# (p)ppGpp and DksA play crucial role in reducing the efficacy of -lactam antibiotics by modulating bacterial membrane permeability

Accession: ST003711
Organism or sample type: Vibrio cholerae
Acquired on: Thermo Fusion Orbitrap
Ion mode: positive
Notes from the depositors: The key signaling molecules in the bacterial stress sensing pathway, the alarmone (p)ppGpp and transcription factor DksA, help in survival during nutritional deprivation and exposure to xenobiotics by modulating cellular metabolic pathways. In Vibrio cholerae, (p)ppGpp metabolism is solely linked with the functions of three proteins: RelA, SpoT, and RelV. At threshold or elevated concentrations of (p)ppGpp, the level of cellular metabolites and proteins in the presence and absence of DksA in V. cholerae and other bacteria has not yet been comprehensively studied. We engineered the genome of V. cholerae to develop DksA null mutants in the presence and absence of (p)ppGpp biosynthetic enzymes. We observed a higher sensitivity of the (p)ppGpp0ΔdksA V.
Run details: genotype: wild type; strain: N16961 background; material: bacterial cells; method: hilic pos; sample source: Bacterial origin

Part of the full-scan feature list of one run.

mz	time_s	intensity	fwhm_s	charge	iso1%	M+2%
235.1904	1157	6.7e3	50	-	-	-
100.0758	1158	2.1e4	565	-	-	-
271.2268	1158	1.5e4	261	-	-	-
272.2221	1158	9.8e3	21	-	-	-
378.6750	1158	7.4e3	21	-	-	-
410.7203	1158	6.0e3	9	-	-	-
131.0816	1160	3.0e4	764	-	-	-
166.0863	1162	1.9e4	748	-	-	-
297.2422	1162	1.1e4	23	-	-	-
101.0711	1162	7.1e3	149	-	-	-
227.1754	1162	6.9e3	199	-	-	-
122.0965	1162	6.1e3	25	-	-	-
378.6808	1162	5.8e3	23	-	-	-
299.2581	1164	2.3e4	11	-	-	-
375.0794	1164	1.3e4	7	-	-	-
295.2269	1164	1.1e4	9	-	-	-
190.9573	1164	6.8e3	21	-	-	-
389.0951	1166	3.9e4	9	-	-	-
177.0547	1166	8.1e3	318	-	-	-
79.0544	1166	6.0e3	32	-	-	-
106.0652	1166	6.0e3	158	-	-	-
194.1176	1167	5.8e4	771	-	-	-
403.1107	1167	3.1e4	9	-	-	-
151.0965	1167	2.3e4	753	-	-	-
387.1368	1167	7.9e3	7	-	-	-
344.2270	1167	7.7e3	21	-	-	-
320.8401	1167	7.3e3	30	-	-	-
318.8427	1169	1.2e4	62	-	-	-
212.1645	1169	1.2e4	30	-	-	-
186.1489	1169	7.1e3	55	-	-	-
332.1623	1171	4.5e4	16	-	-	-
175.1635	1171	8.1e3	167	-	-	-
329.0052	1173	2.5e4	16	-	-	-
176.0932	1173	2.1e4	46	-	-	-
194.1539	1173	1.9e4	20	-	-	-
226.1802	1173	1.4e4	48	-	-	-
310.2014	1173	1.1e4	12	-	-	-
111.0666	1173	1.0e4	50	-	-	-
446.2386	1173	9.8e3	7	-	-	-
173.0823	1173	9.5e3	16	-	-	-
658.5099	1174	8.1e4	7	1	44	-
600.4681	1174	6.6e4	7	1	33	-
484.2541	1174	6.4e4	9	1	26	-
702.5362	1174	6.3e4	9	1	38	-
169.1336	1174	5.3e4	25	-	-	-
644.4944	1174	5.1e4	7	1	24	-
746.5625	1174	3.7e4	7	-	-	-
688.5206	1174	3.0e4	9	-	-	-
150.1125	1174	3.0e4	126	-	-	-
732.5471	1174	2.9e4	7	-	-	-
238.1802	1174	2.7e4	11	-	-	-
98.0714	1174	2.5e4	75	-	-	-
327.0081	1174	2.4e4	20	-	-	-
678.4784	1174	2.2e4	9	-	-	-
484.3845	1174	2.1e4	7	-	-	-
440.3583	1174	1.9e4	7	-	-	-
528.4107	1174	1.8e4	9	-	-	-
572.4370	1174	1.8e4	7	-	-	-
228.1958	1174	1.8e4	11	-	-	-
818.3593	1174	1.7e4	7	-	-	-
760.5780	1174	1.6e4	7	-	-	-
616.4631	1174	1.5e4	9	-	-	-
330.2639	1174	1.4e4	9	-	-	-
331.0023	1174	1.1e4	16	-	-	-
679.4391	1174	1.0e4	7	-	-	-
69.0449	1174	9.5e3	85	-	-	-
394.2896	1174	8.9e3	21	-	-	-
113.0823	1174	8.8e3	108	-	-	-
314.2690	1174	7.7e3	7	-	-	-
262.1914	1174	6.1e3	7	-	-	-
540.4470	1176	9.0e4	9	1	32	-
496.4208	1176	8.5e4	11	1	28	-
512.4157	1176	8.2e4	11	1	28	-
468.3896	1176	8.1e4	9	1	25	-
556.4420	1176	7.5e4	9	1	32	-
584.4734	1176	6.7e4	9	1	35	-
343.2955	1176	6.1e4	9	-	-	-
424.3633	1176	5.7e4	9	1	19	-
628.4995	1176	4.8e4	9	1	41	-
432.2381	1176	4.7e4	9	-	-	-
672.5258	1176	4.1e4	7	-	-	-
473.2647	1176	3.9e4	9	-	-	-
546.4001	1176	3.2e4	9	-	-	-
590.4263	1176	2.8e4	9	-	-	-
502.3738	1176	2.8e4	7	-	-	-
634.4525	1176	2.6e4	9	-	-	-
209.1649	1176	2.4e4	11	-	-	-
346.2773	1176	2.2e4	7	-	-	-
716.5518	1176	2.2e4	11	-	-	-
415.2116	1176	2.1e4	9	-	-	-
458.3476	1176	2.0e4	7	-	-	-
278.1751	1176	1.9e4	12	-	-	-
591.3869	1176	1.8e4	9	-	-	-
547.3606	1176	1.7e4	9	-	-	-
576.4106	1176	1.6e4	7	-	-	-
223.0965	1176	1.6e4	20	-	-	-
403.2327	1176	1.4e4	7	-	-	-
288.2533	1176	1.3e4	11	-	-	-
316.2846	1176	1.2e4	7	-	-	-
134.0713	1176	9.3e3	28	-	-	-
